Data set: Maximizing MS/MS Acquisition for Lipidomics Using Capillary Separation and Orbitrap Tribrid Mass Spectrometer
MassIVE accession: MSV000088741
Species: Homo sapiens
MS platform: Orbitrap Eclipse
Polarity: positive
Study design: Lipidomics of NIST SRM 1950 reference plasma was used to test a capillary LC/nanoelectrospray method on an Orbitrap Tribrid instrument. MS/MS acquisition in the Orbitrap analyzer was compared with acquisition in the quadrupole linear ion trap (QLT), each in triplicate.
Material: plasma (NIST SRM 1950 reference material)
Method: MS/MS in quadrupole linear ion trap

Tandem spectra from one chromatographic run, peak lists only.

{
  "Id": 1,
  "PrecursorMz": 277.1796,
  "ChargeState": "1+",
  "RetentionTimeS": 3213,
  "ms2": [[57.0270, 38], [58.0390, 22], [87.0680, 7], [95.0251, 7], [99.0840, 5], [108.0520, 9], [111.1131, 7], [130.9150, 7], [136.8781, 6], [148.1520, 7], [149.0500, 7], [158.0000, 10], [159.0210, 6], [162.0021, 11], [164.0890, 5], [176.0630, 5], [178.1400, 11], [179.8901, 8], [203.1731, 13], [203.9080, 8], [205.0740, 8], [207.0760, 5], [207.9820, 9], [220.9391, 5], [222.1210, 32], [236.1481, 100], [250.1610, 18], [260.0791, 11]]
}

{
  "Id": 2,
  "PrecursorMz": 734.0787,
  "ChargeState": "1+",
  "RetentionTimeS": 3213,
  "ms2": [[74.0521, 11], [88.0850, 25], [102.0800, 100], [183.9211, 62], [359.1821, 7], [384.7660, 9], [396.8900, 7], [423.9621, 8], [438.5190, 7], [440.7300, 7], [459.2620, 8], [465.8030, 11], [468.7581, 14], [469.0730, 9], [498.0521, 10], [500.1340, 8], [514.7730, 24], [523.1301, 14], [538.9240, 11], [540.7031, 7], [550.1470, 30], [558.1050, 9], [568.0370, 7], [577.2891, 9], [582.1451, 14], [618.6971, 16], [683.9150, 7], [716.2870, 8]]
}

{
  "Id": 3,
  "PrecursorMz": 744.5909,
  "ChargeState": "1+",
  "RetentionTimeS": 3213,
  "ms2": [[175.0741, 3], [184.0101, 100], [184.8381, 2], [414.0291, 3], [427.0060, 3], [427.9711, 4], [429.2151, 4], [456.0020, 3], [469.7850, 5], [470.9370, 7], [497.7050, 8], [498.0050, 5], [504.2280, 3], [511.6200, 3], [511.9320, 3], [512.7560, 12], [513.3810, 2], [539.0001, 8], [539.5750, 4], [539.9260, 15], [542.8361, 3], [544.9200, 2], [572.1570, 2], [579.6480, 4], [603.5121, 23], [621.3151, 2], [621.9401, 19], [673.6900, 2]]
}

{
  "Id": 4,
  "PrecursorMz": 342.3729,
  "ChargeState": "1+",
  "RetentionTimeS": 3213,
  "ms2": [[54.9390, 9], [56.9401, 100], [71.0940, 98], [72.0850, 11], [73.9590, 12], [82.9281, 25], [85.0640, 61], [86.1070, 14], [88.0730, 19], [91.0900, 38], [99.0120, 94], [100.1350, 34], [103.0190, 17], [109.0890, 23], [111.0501, 14], [116.9550, 10], [131.0820, 9], [162.0901, 12], [214.2290, 10], [217.2351, 13], [222.9710, 27], [240.0060, 9], [251.0610, 10], [279.1710, 18], [296.0480, 19], [299.8891, 11], [307.1301, 23], [325.1690, 24]]
}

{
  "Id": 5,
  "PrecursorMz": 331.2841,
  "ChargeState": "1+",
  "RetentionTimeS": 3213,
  "ms2": [[54.9371, 10], [56.9981, 22], [69.0350, 5], [71.0221, 12], [72.9890, 9], [81.0990, 8], [85.1011, 10], [88.0550, 4], [91.0240, 18], [95.1000, 19], [99.0051, 100], [108.1011, 9], [117.1421, 7], [122.9720, 4], [133.1040, 6], [135.0761, 5], [149.1140, 6], [184.9551, 5], [217.1271, 4], [224.1701, 4], [225.9550, 5], [228.0951, 4], [229.0751, 7], [242.0501, 6], [257.1091, 9], [258.9071, 4], [313.0050, 17], [313.3751, 6]]
}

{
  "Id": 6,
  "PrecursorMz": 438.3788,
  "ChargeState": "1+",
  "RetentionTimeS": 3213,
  "ms2": [[56.9770, 40], [71.0500, 29], [83.0080, 36], [85.0381, 36], [88.0380, 39], [88.9880, 100], [102.1030, 76], [112.9581, 32], [132.9830, 93], [148.8931, 24], [177.0860, 29], [206.0131, 28], [211.1980, 23], [237.0090, 21], [239.1561, 80], [277.2720, 32], [283.1840, 24], [284.7771, 55], [286.2030, 18], [294.9590, 21], [302.7400, 20], [311.2951, 22], [354.2030, 21], [391.3340, 39], [396.4510, 37], [416.1140, 29], [421.1310, 22], [422.0440, 33]]
}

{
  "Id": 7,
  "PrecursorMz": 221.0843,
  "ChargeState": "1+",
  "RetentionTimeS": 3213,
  "ms2": [[44.9250, 4], [56.9880, 4], [58.9570, 2], [73.0640, 21], [75.0230, 10], [80.9361, 2], [89.0220, 3], [91.0210, 26], [93.0410, 13], [94.9360, 3], [107.0840, 5], [109.1491, 2], [111.0811, 4], [135.1280, 5], [145.0480, 3], [149.0010, 100], [163.1530, 4], [167.0591, 3], [177.0540, 8], [205.1211, 3], [209.0970, 7]]
}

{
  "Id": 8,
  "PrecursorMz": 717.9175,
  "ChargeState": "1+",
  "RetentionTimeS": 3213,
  "ms2": [[356.7081, 34], [358.7160, 24], [386.6801, 73], [400.6770, 58], [401.7560, 41], [428.7700, 100], [442.8210, 45], [443.8340, 53], [457.0421, 21], [470.8151, 58], [479.8930, 28], [484.7630, 49], [485.7491, 48], [495.8080, 54], [498.7900, 28], [511.7450, 26], [512.8850, 90], [513.3220, 20], [516.9150, 29], [523.9270, 90], [527.9010, 41], [537.8051, 20], [538.7371, 23], [544.8890, 30], [565.8960, 77], [566.8720, 22], [580.9351, 65], [607.8961, 25]]
}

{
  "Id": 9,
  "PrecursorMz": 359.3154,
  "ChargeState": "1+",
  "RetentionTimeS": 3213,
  "ms2": [[54.9820, 6], [56.9420, 2], [81.0850, 3], [99.0571, 100], [100.0520, 36], [226.1150, 5], [269.0351, 5], [270.1560, 14], [341.2721, 3]]
}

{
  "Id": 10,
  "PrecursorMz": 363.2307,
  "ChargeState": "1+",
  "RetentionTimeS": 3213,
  "ms2": [[57.0671, 20], [59.9001, 2], [88.0691, 2], [102.1320, 100], [123.0620, 2], [148.9270, 34], [195.0510, 2], [251.0580, 9]]
}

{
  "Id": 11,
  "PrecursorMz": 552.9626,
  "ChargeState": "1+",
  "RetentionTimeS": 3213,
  "ms2": [[222.0500, 2], [239.2431, 3], [240.1260, 2], [241.1040, 4], [356.4110, 8], [356.8701, 18], [383.4090, 2], [383.8710, 3], [384.7590, 100], [425.7060, 2], [426.8951, 55], [468.9460, 41], [510.9250, 16]]
}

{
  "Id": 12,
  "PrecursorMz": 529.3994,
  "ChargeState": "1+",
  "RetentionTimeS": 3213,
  "ms2": [[59.0290, 3], [59.9160, 5], [70.9790, 6], [85.1190, 4], [86.0780, 3], [103.1270, 100], [122.9300, 4], [142.1290, 3], [184.0280, 87], [245.9240, 3], [258.0101, 2], [284.8640, 4], [312.2720, 3], [323.3280, 3], [324.0580, 2], [325.7630, 3], [368.9761, 3], [371.7860, 2], [388.4371, 4], [396.2680, 3], [411.1380, 4], [428.3111, 3], [432.4521, 3], [467.5250, 3], [469.1780, 2], [469.5581, 2], [479.2670, 3], [511.3230, 20]]
}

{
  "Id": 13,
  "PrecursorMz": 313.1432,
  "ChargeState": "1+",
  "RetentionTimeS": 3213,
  "ms2": [[55.8980, 20], [57.0290, 45], [69.0461, 15], [71.0270, 36], [81.0810, 53], [91.0321, 93], [93.1150, 14], [95.0740, 16], [96.9901, 23], [98.9891, 14], [100.1341, 12], [105.0200, 9], [107.0580, 9], [110.9140, 10], [121.1150, 65], [139.1181, 80], [148.9541, 67], [149.9911, 21], [151.0141, 18], [159.0580, 13], [185.1960, 22], [203.0530, 75], [225.0550, 50], [226.0140, 100], [226.9561, 19], [255.1271, 14], [259.0311, 9], [297.2931, 10]]
}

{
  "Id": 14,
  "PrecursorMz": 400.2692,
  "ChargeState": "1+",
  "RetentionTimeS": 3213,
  "ms2": [[54.9900, 18], [56.9101, 100], [57.9550, 19], [70.9751, 56], [83.0630, 13], [88.8701, 12], [95.0040, 13], [98.8911, 14], [101.0731, 55], [111.0181, 46], [113.1161, 18], [143.0030, 20], [147.0450, 12], [149.0850, 18], [165.0510, 16], [192.9730, 15], [199.0070, 61], [200.0120, 44], [213.1331, 27], [221.0920, 17], [231.1810, 12], [238.9680, 23], [249.0970, 83], [251.0151, 15], [267.0600, 15], [277.0140, 41], [295.0851, 28], [298.9221, 17]]
}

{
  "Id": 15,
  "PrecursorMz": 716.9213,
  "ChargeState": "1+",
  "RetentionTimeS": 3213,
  "ms2": [[357.7901, 27], [384.7570, 23], [399.8221, 36], [400.8420, 34], [401.7401, 18], [426.7390, 32], [427.8730, 89], [441.8440, 37], [442.8570, 38], [469.8290, 66], [483.9101, 24], [484.7600, 22], [510.7820, 27], [511.9150, 100], [515.7350, 15], [522.8080, 55], [523.3361, 19], [526.9500, 18], [538.0820, 22], [542.8641, 15], [544.0460, 29], [550.6920, 21], [564.6461, 16], [564.9780, 26], [579.9620, 60], [593.0570, 16], [606.8020, 22], [607.1340, 25]]
}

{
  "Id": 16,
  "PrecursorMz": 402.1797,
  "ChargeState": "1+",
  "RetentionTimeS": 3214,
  "ms2": [[57.0630, 28], [71.0280, 37], [91.0361, 17], [100.0741, 20], [100.9391, 18], [123.0251, 20], [148.9690, 66], [166.9811, 23], [170.0590, 22], [202.2491, 27], [220.8930, 19], [221.9800, 22], [223.0511, 38], [224.0410, 39], [225.0770, 16], [226.0981, 83], [226.9880, 66], [227.9460, 44], [239.0541, 22], [240.0970, 22], [241.0121, 38], [242.0451, 19], [297.9450, 100], [301.0410, 47], [301.9350, 20], [307.8710, 18], [314.9091, 18], [377.4191, 16]]
}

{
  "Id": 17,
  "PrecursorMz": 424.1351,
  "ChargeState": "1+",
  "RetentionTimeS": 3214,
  "ms2": [[56.9980, 4], [71.0690, 4], [83.0080, 3], [88.1000, 9], [89.0760, 4], [98.9891, 100], [100.9920, 4], [102.0960, 6], [112.0251, 3], [125.0431, 3], [133.1190, 7], [158.0040, 3], [177.1070, 3], [195.0700, 4], [202.1520, 5], [224.1920, 3], [238.8611, 6], [255.1121, 5], [257.0401, 8], [284.7041, 6], [307.2211, 4], [326.0861, 3], [351.9680, 5], [353.8670, 38], [355.9340, 3], [368.1570, 4], [378.2460, 4], [381.9041, 11]]
}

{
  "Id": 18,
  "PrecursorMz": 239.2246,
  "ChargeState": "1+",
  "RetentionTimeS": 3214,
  "ms2": [[44.9561, 38], [55.0361, 6], [56.9561, 28], [58.9751, 14], [69.0311, 6], [73.0370, 53], [81.0151, 7], [82.9720, 5], [88.9600, 32], [91.0640, 87], [94.9850, 15], [97.0990, 8], [105.0780, 29], [109.0741, 13], [121.1250, 7], [123.0170, 13], [132.9700, 16], [137.0810, 10], [148.9431, 11], [155.0960, 7], [160.9880, 6], [162.9510, 9], [179.1280, 12], [193.2460, 7], [203.2470, 8], [207.1150, 5], [211.0711, 7], [221.1150, 100]]
}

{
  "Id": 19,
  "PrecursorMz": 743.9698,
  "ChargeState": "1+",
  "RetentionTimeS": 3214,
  "ms2": [[356.6800, 10], [357.0240, 5], [384.7581, 21], [399.7710, 8], [413.0580, 6], [426.8521, 12], [427.3820, 6], [427.7850, 18], [428.2440, 6], [441.9440, 5], [442.6650, 6], [455.1931, 6], [468.8460, 8], [469.8600, 42], [483.8420, 16], [488.7180, 5], [495.8300, 5], [496.8621, 47], [510.8921, 5], [511.9220, 76], [514.7701, 9], [525.8320, 19], [538.9230, 100], [561.7460, 5], [578.8970, 22], [602.9310, 7], [620.8810, 99], [701.8760, 9]]
}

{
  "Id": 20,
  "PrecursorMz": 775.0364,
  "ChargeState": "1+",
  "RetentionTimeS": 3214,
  "ms2": [[183.9590, 12], [314.3170, 57], [354.8610, 16], [383.7310, 28], [424.7640, 11], [425.8090, 57], [440.7941, 46], [441.7280, 26], [467.1710, 19], [467.9210, 85], [482.8440, 33], [483.6950, 13], [508.8480, 11], [509.9171, 100], [510.3700, 11], [513.7340, 52], [514.3210, 14], [525.9680, 36], [540.9930, 20], [541.8220, 70], [542.3330, 15], [552.0240, 15], [564.0441, 12], [578.0230, 66], [590.9290, 37], [591.2610, 12], [604.9340, 51], [715.0410, 60]]
}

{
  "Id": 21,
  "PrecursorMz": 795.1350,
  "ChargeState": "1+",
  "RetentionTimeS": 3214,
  "ms2": [[102.1340, 100], [132.9650, 3], [183.9550, 4], [383.8721, 2], [425.0500, 3], [441.0880, 3], [467.9250, 3], [468.3750, 2], [509.9330, 9], [524.7401, 7], [551.9301, 20], [552.3420, 4], [555.3080, 2], [583.8391, 9], [584.3730, 3], [588.0301, 2], [612.4970, 2]]
}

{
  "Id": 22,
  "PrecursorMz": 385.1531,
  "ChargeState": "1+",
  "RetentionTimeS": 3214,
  "ms2": [[72.9160, 12], [74.0281, 11], [74.9180, 6], [90.9670, 18], [99.0260, 11], [123.0670, 7], [149.0070, 25], [150.9340, 7], [166.8970, 18], [221.0311, 30], [222.2820, 8], [223.1540, 23], [225.0511, 66], [225.9271, 24], [227.0930, 100], [228.9180, 13], [239.0160, 26], [239.9940, 23], [241.0191, 39], [261.0951, 7], [283.2740, 7], [297.1551, 12], [297.8720, 10], [298.2990, 14], [299.1411, 12], [301.0760, 36], [315.1011, 8], [358.7520, 31]]
}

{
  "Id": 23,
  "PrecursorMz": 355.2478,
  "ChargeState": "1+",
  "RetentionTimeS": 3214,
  "ms2": [[56.9901, 15], [59.0151, 2], [66.9360, 5], [70.9480, 2], [72.9550, 64], [87.1081, 3], [90.9970, 66], [95.0171, 4], [97.0740, 2], [106.9501, 2], [109.0440, 4], [112.9800, 2], [119.0720, 3], [122.9021, 3], [140.9831, 3], [147.1360, 3], [165.1150, 3], [221.2210, 3], [225.1710, 3], [231.1541, 2], [239.2380, 3], [249.1080, 16], [267.1880, 7], [268.9700, 18], [277.1390, 6], [285.0781, 100]]
}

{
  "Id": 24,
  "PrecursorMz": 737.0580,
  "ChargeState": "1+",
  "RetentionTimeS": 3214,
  "ms2": [[73.9620, 9], [102.0910, 100], [103.0880, 9], [356.9050, 12], [384.7390, 28], [399.6960, 12], [400.0360, 10], [400.7690, 15], [426.8110, 46], [440.8260, 11], [441.5391, 6], [466.6970, 8], [468.9390, 49], [469.7780, 6], [510.5470, 7], [510.9700, 27], [511.4160, 8], [514.1600, 7], [525.8250, 49], [526.6750, 7], [539.7930, 6], [540.1290, 6], [552.3660, 9], [552.6880, 33], [553.0731, 75], [558.0790, 9], [584.9010, 8], [659.0040, 11]]
}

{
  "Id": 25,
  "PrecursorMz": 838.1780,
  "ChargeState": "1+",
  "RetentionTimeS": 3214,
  "ms2": [[102.0780, 100], [184.0811, 41], [231.0401, 6], [283.8331, 5], [286.0520, 4], [304.2321, 4], [328.0280, 5], [338.1021, 6], [348.1561, 8], [418.0050, 4], [426.8420, 5], [469.0070, 15], [483.8180, 6], [485.0161, 5], [506.7710, 6], [509.0641, 7], [510.2870, 6], [510.9521, 32], [520.8590, 5], [524.6960, 5], [525.9150, 7], [547.0201, 5], [553.0240, 35], [557.6741, 7], [558.1390, 4], [584.9100, 21], [589.9611, 7], [779.5870, 4]]
}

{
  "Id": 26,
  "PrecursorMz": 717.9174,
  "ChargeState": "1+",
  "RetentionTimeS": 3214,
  "ms2": [[183.9970, 57], [356.7680, 19], [384.7620, 40], [385.9030, 19], [412.8200, 17], [429.2920, 19], [429.9011, 33], [443.9371, 42], [485.6581, 37], [486.1880, 33], [495.8490, 19], [496.8880, 42], [499.7421, 48], [512.8060, 28], [513.8590, 18], [514.1860, 21], [517.8310, 26], [523.0260, 30], [523.7090, 25], [524.8850, 100], [525.5861, 22], [537.9710, 17], [538.9490, 19], [553.0560, 28], [561.1150, 20], [567.0331, 45], [582.0400, 40], [608.9860, 38]]
}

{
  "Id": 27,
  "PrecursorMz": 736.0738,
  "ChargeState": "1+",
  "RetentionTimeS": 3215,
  "ms2": [[74.0810, 14], [88.0590, 35], [102.0780, 100], [103.0670, 3], [383.6910, 13], [425.9480, 3], [426.7211, 4], [440.6641, 7], [467.6971, 6], [468.3460, 2], [470.8611, 2], [471.2901, 3], [481.9230, 4], [509.9710, 15], [510.6720, 3], [519.1050, 2], [524.8171, 12], [525.8640, 3], [545.2020, 3], [551.4581, 5], [552.0740, 27], [556.7841, 7], [565.8970, 6], [583.9420, 4], [615.9380, 2], [619.0700, 3], [621.1340, 6], [657.9700, 7]]
}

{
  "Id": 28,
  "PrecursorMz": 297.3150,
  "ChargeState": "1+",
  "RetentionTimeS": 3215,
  "ms2": [[54.9110, 38], [56.9860, 26], [68.9820, 13], [71.0500, 8], [73.0510, 27], [74.9810, 8], [81.0180, 15], [83.0780, 6], [85.0210, 8], [87.0630, 5], [91.0351, 23], [92.9880, 8], [94.9870, 6], [97.0240, 9], [109.0820, 6], [111.0840, 7], [121.0561, 4], [133.0881, 5], [149.0201, 5], [199.0261, 4], [225.0150, 28], [226.0670, 25], [227.0540, 100], [228.1711, 4], [228.9610, 14], [267.1050, 5], [280.9090, 9], [283.0991, 9]]
}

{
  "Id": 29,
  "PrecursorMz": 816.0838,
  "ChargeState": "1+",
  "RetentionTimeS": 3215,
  "ms2": [[136.9651, 5], [155.0010, 4], [183.9340, 100], [239.1410, 7], [284.0120, 4], [382.7141, 5], [392.0450, 3], [400.0191, 5], [451.5180, 4], [478.0170, 7], [482.1051, 3], [508.8560, 14], [509.2921, 3], [519.9700, 4], [521.7471, 3], [523.8550, 7], [533.8360, 3], [535.6650, 3], [536.1470, 3], [550.0390, 4], [550.9540, 19], [601.9790, 3], [624.5461, 6], [672.8240, 5], [710.7131, 4], [756.0710, 6], [807.5340, 8], [816.0720, 6]]
}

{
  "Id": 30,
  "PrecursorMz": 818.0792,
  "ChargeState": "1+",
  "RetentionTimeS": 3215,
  "ms2": [[102.0450, 30], [357.7300, 23], [360.9990, 20], [365.9640, 26], [385.8570, 41], [387.7700, 17], [413.6570, 20], [426.0620, 23], [467.7360, 20], [468.7730, 33], [469.9601, 41], [483.8231, 19], [495.9240, 34], [497.0911, 25], [501.1520, 21], [502.7480, 28], [511.9720, 26], [521.4360, 18], [526.8330, 31], [527.8411, 59], [536.4180, 19], [553.0650, 20], [554.0010, 100], [565.8020, 17], [566.5890, 20], [585.8990, 17], [734.9940, 21], [759.1640, 18]]
}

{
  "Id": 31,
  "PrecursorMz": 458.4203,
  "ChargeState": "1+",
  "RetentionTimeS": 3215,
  "ms2": [[71.0550, 8], [73.9390, 13], [123.1540, 32], [127.0360, 100], [133.1410, 10], [142.8770, 12], [180.9580, 73], [185.1001, 56], [195.1551, 12], [195.9900, 16], [198.8780, 18], [203.0721, 81], [211.1310, 11], [264.0191, 9], [271.1651, 9], [308.2340, 64], [327.3380, 10], [327.9300, 8], [357.2760, 11], [372.0321, 11], [381.0991, 15], [385.2270, 12], [385.9730, 12], [398.3160, 17], [416.3300, 33], [416.9071, 14], [441.2740, 10], [458.4230, 58]]
}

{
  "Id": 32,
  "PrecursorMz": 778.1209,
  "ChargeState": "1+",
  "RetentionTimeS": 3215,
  "ms2": [[102.0620, 51], [358.9670, 17], [401.7801, 20], [428.8181, 32], [469.7461, 33], [470.7640, 57], [485.8660, 26], [486.8120, 12], [512.9150, 100], [515.9360, 16], [517.0000, 19], [517.6501, 19], [525.9211, 13], [529.0150, 15], [543.9650, 21], [544.6600, 18], [545.0571, 45], [554.8820, 17], [565.9421, 22], [567.0160, 14], [580.9500, 15], [581.3840, 16], [593.9631, 17], [607.9600, 33], [613.0310, 14], [624.3070, 18], [717.7841, 42], [718.1520, 19]]
}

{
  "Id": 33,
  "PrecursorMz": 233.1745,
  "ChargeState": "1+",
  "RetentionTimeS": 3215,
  "ms2": [[54.9450, 13], [57.0020, 100], [58.9141, 53], [71.0800, 10], [81.1141, 11], [95.0860, 21], [104.9670, 21], [107.1200, 34], [116.9151, 10], [120.9810, 9], [124.9760, 9], [129.0580, 10], [135.0571, 17], [144.9470, 22], [151.1250, 22], [159.0250, 32], [162.9841, 21], [168.1541, 14], [173.0790, 22], [174.9251, 9], [176.8650, 16], [177.2280, 29], [187.1160, 24], [189.1731, 22], [191.0850, 31], [205.0141, 24], [214.8840, 19], [215.2310, 38]]
}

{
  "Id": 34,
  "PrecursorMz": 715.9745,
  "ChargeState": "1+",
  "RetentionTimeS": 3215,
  "ms2": [[357.7141, 25], [384.7770, 35], [385.9341, 35], [399.7250, 16], [400.8040, 38], [411.9020, 16], [426.7470, 51], [427.7970, 59], [441.9961, 15], [442.5410, 17], [456.7241, 17], [468.8160, 15], [469.8560, 53], [483.9490, 18], [484.8201, 30], [494.7760, 17], [498.0750, 15], [511.1120, 31], [511.8750, 100], [515.8281, 33], [522.8720, 21], [543.8181, 38], [564.8441, 19], [565.8821, 34], [579.9551, 53], [592.8970, 24], [606.8181, 18], [607.1581, 24]]
}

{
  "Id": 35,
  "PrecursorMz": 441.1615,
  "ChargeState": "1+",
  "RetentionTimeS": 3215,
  "ms2": [[56.9250, 8], [58.9460, 33], [60.0671, 7], [99.1221, 100], [100.1090, 43], [117.1520, 13], [158.8661, 6], [163.0010, 4], [165.9771, 4], [193.1990, 4], [198.0730, 4], [234.8590, 6], [242.0120, 7], [298.1971, 4], [343.0881, 5], [348.0480, 4], [353.1381, 26], [356.0580, 6], [357.6651, 29], [371.3820, 30], [371.7640, 16], [372.0940, 24], [382.0550, 4], [399.1620, 5], [400.1090, 12], [408.7450, 4], [417.6610, 4], [424.2770, 4]]
}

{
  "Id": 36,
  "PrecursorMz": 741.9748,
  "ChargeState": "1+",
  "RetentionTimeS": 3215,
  "ms2": [[354.6750, 6], [355.1240, 12], [382.8461, 25], [397.7090, 12], [398.7890, 9], [410.6880, 51], [424.7200, 11], [425.7660, 34], [439.9331, 12], [451.5110, 8], [452.8570, 71], [466.8400, 9], [467.8951, 34], [481.6741, 6], [482.7450, 7], [494.5660, 9], [494.9900, 47], [508.7440, 9], [509.0660, 8], [509.8540, 96], [513.8640, 6], [523.7830, 16], [524.2180, 9], [536.9100, 100], [537.4080, 9], [576.7860, 18], [618.9061, 85], [699.8651, 7]]
}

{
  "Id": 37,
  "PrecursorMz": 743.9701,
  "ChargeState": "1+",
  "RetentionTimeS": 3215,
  "ms2": [[184.0521, 13], [286.2470, 33], [386.7211, 34], [413.7261, 13], [414.8130, 31], [429.7030, 27], [430.6900, 14], [443.8930, 13], [456.8900, 33], [467.3790, 9], [470.8490, 24], [486.0500, 10], [496.8730, 10], [498.7260, 45], [499.1041, 20], [512.8521, 10], [513.3911, 10], [513.8621, 74], [527.6801, 12], [528.1461, 21], [539.8130, 15], [540.1990, 10], [540.9220, 98], [563.7740, 10], [580.7261, 30], [621.7370, 19], [622.7890, 100], [703.7311, 10]]
}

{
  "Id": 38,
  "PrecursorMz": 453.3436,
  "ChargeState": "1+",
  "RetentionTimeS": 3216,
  "ms2": [[86.9881, 7], [100.0901, 9], [102.1401, 100], [123.0060, 5], [143.1380, 6], [155.1500, 6], [209.2401, 39], [210.0870, 17], [225.9280, 13], [226.2620, 6], [245.1800, 7], [303.2361, 5], [307.1120, 11], [326.2881, 19], [333.1431, 7], [334.9970, 9], [336.1320, 12], [342.7560, 6], [356.3321, 10], [357.2750, 12], [393.1151, 16], [395.0891, 6], [399.1400, 8], [410.9090, 8], [411.3631, 15], [417.5001, 8], [435.1571, 69], [436.1620, 16]]
}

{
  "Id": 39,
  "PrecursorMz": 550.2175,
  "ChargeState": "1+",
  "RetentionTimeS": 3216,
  "ms2": [[149.0110, 3], [150.0070, 2], [221.0100, 6], [221.9740, 5], [222.9140, 3], [224.0510, 2], [224.9101, 3], [226.0700, 2], [227.1021, 3], [239.0190, 7], [240.1590, 7], [241.0461, 6], [241.9930, 5], [296.0040, 2], [296.9261, 2], [298.0230, 2], [300.2180, 4], [301.1060, 3], [355.6920, 4], [356.7490, 33], [358.1530, 2], [372.1660, 3], [383.8400, 5], [384.2090, 2], [384.8080, 100], [426.8720, 69], [468.8300, 39], [510.9230, 14]]
}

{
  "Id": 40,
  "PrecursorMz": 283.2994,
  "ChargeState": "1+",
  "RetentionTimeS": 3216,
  "ms2": [[54.8981, 10], [88.0981, 36], [142.1010, 100]]
}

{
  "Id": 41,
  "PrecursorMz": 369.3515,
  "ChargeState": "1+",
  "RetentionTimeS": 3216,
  "ms2": [[55.0161, 5], [56.9630, 17], [71.0561, 24], [72.9951, 34], [82.9810, 4], [91.0680, 31], [101.1121, 46], [111.0080, 76], [129.0150, 100], [147.0280, 41], [148.9680, 12], [151.0500, 4], [167.0350, 9], [168.0310, 2], [168.9561, 4], [268.9300, 6], [282.9680, 3], [284.9640, 52], [299.0090, 8], [301.1371, 13], [355.0350, 20], [357.9820, 16]]
}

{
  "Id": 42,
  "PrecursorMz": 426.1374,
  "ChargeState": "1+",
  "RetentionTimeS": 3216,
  "ms2": [[56.9890, 3], [58.9750, 5], [87.9880, 7], [99.0851, 4], [100.9891, 29], [102.1150, 8], [133.0171, 3], [152.0961, 2], [162.9610, 2], [164.2110, 2], [176.1781, 2], [209.8931, 3], [229.0040, 26], [261.1200, 5], [271.0660, 17], [280.3200, 2], [284.7320, 4], [325.7500, 6], [349.0211, 8], [354.9570, 7], [355.6560, 100], [356.2700, 2], [369.7000, 4], [370.3430, 5], [383.9220, 17], [384.4250, 2], [385.3730, 3], [409.4160, 3]]
}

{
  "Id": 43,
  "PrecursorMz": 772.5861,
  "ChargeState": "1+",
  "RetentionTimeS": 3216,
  "ms2": [[88.0390, 2], [149.0650, 5], [167.0340, 3], [184.0610, 100], [184.9650, 5], [220.9770, 14], [224.9771, 10], [227.0561, 4], [238.9521, 25], [295.1870, 11], [298.9491, 7], [369.1761, 2], [387.2421, 3], [511.6000, 2], [562.5180, 2], [567.3190, 3]]
}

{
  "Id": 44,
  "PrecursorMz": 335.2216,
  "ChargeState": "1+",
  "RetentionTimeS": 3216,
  "ms2": [[56.9130, 20], [59.0110, 5], [70.9000, 6], [81.0331, 12], [83.0730, 7], [84.9860, 13], [88.1091, 74], [95.0711, 10], [96.9481, 11], [102.0920, 37], [121.0130, 52], [125.1310, 6], [128.9961, 8], [137.0111, 8], [149.0860, 100], [177.0340, 9], [180.9920, 5], [184.2200, 10], [197.0661, 9], [219.2090, 6], [233.2881, 11], [240.9800, 19], [257.3241, 5], [261.1341, 11], [289.3330, 6], [306.9151, 6], [317.1821, 8], [318.1200, 6]]
}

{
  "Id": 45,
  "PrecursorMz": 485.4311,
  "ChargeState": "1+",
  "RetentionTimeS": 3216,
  "ms2": [[58.8881, 60], [85.0460, 4], [89.0010, 4], [102.0510, 100], [103.0611, 10], [105.0560, 3], [111.0850, 6], [113.9741, 3], [121.1100, 7], [184.2070, 6], [202.0101, 12], [255.2060, 4], [275.2620, 3], [339.6520, 4], [345.0070, 5], [357.3010, 11], [357.8891, 29], [371.2310, 4], [372.8380, 5], [384.4191, 3], [400.8860, 5], [401.2430, 3], [401.7831, 21], [402.2380, 3], [425.2080, 6], [428.8380, 3], [443.4470, 6], [467.4070, 5]]
}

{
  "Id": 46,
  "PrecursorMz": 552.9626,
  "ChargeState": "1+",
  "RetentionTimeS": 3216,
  "ms2": [[148.9960, 9], [166.9400, 6], [221.0741, 18], [221.9230, 9], [223.0001, 14], [225.0650, 11], [225.9931, 6], [227.0930, 13], [239.0300, 29], [239.9980, 14], [240.9651, 21], [295.1451, 9], [297.1500, 10], [299.0160, 6], [300.1070, 5], [301.1570, 9], [354.8490, 6], [355.7340, 36], [371.0471, 14], [382.7210, 5], [383.7000, 100], [397.8130, 3], [424.6580, 4], [424.9850, 4], [425.7670, 66], [466.8910, 3], [467.8070, 41], [509.8780, 18]]
}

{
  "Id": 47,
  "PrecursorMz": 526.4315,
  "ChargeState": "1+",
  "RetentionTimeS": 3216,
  "ms2": [[71.0320, 11], [73.9760, 11], [87.1100, 9], [87.9910, 13], [89.0620, 38], [100.0650, 100], [102.0961, 49], [120.0730, 8], [123.1420, 12], [133.0370, 52], [149.0251, 11], [177.0180, 11], [184.1910, 19], [185.0911, 8], [239.0841, 7], [245.1960, 6], [256.9230, 16], [283.2020, 19], [284.1830, 21], [321.0441, 7], [327.2570, 23], [356.2700, 7], [371.1350, 9], [373.9761, 8], [407.0300, 7], [455.7160, 9], [456.3631, 14], [466.0821, 13]]
}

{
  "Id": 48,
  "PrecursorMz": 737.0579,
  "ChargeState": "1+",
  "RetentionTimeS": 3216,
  "ms2": [[74.0791, 10], [88.0340, 4], [102.1060, 100], [103.0830, 8], [183.9790, 12], [357.8790, 4], [384.8101, 6], [385.7170, 4], [388.8621, 3], [400.2350, 4], [425.7620, 7], [427.7261, 5], [428.2170, 3], [469.9281, 12], [484.8850, 9], [485.8050, 6], [511.5670, 3], [511.8830, 7], [525.7300, 5], [526.2231, 6], [526.8620, 6], [527.8650, 6], [554.0460, 29], [554.7840, 3], [557.6870, 3], [580.1320, 3], [659.8450, 10], [716.5660, 3]]
}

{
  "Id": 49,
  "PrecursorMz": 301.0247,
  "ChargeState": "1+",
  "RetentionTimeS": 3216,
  "ms2": [[54.9390, 55], [57.0120, 67], [82.9961, 55], [98.9790, 34], [102.0380, 33], [105.0631, 31], [113.0760, 47], [113.9870, 31], [133.1540, 34], [145.0561, 28], [147.1351, 25], [172.8300, 34], [173.2120, 31], [193.2490, 27], [198.9500, 35], [200.0771, 28], [210.8991, 29], [212.9680, 62], [218.8360, 96], [227.0520, 48], [228.9250, 27], [254.8060, 100], [255.1620, 62], [273.1771, 25], [282.8870, 57], [283.2840, 57], [284.2661, 32], [284.8981, 26]]
}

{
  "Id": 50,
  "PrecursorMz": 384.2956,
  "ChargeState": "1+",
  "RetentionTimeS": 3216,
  "ms2": [[57.0080, 27], [58.9320, 72], [81.0660, 12], [84.9290, 10], [86.0690, 8], [96.9480, 10], [102.1140, 37], [111.0050, 10], [117.0600, 20], [121.0191, 11], [124.9350, 13], [175.0601, 13], [190.8660, 9], [195.0230, 12], [197.0380, 12], [197.9630, 11], [202.0590, 11], [213.0660, 12], [214.0551, 12], [318.0490, 11], [321.2210, 10], [328.0170, 9], [328.3630, 9], [338.4200, 53], [349.1970, 11], [356.0240, 7], [356.7840, 100], [367.3161, 19]]
}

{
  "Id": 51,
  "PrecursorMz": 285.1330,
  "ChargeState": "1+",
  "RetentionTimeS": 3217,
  "ms2": [[54.9700, 43], [56.9320, 76], [62.9470, 25], [66.9850, 28], [69.0760, 42], [71.0700, 41], [83.0740, 23], [85.0411, 32], [88.0141, 90], [88.9580, 34], [95.0001, 26], [98.9840, 98], [110.9740, 18], [117.1050, 18], [124.9831, 19], [131.1151, 18], [141.0380, 20], [142.1671, 82], [143.0370, 73], [144.0880, 97], [160.9261, 28], [171.1381, 18], [173.1240, 18], [183.1950, 18], [223.1110, 31], [229.2080, 19], [243.1290, 23], [268.9180, 100]]
}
